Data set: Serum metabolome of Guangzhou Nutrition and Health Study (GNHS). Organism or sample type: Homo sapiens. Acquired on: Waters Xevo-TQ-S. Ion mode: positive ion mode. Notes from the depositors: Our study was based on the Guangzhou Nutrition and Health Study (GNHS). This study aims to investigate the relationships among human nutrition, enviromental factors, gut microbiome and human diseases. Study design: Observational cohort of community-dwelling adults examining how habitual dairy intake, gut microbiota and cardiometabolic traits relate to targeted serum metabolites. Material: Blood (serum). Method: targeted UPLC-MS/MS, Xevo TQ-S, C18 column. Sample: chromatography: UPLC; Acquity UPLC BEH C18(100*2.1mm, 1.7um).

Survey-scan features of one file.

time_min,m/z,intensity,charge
2.57,271.000,2.6e4,-
3.05,271.000,2.0e5,-
3.43,271.000,4.8e5,-
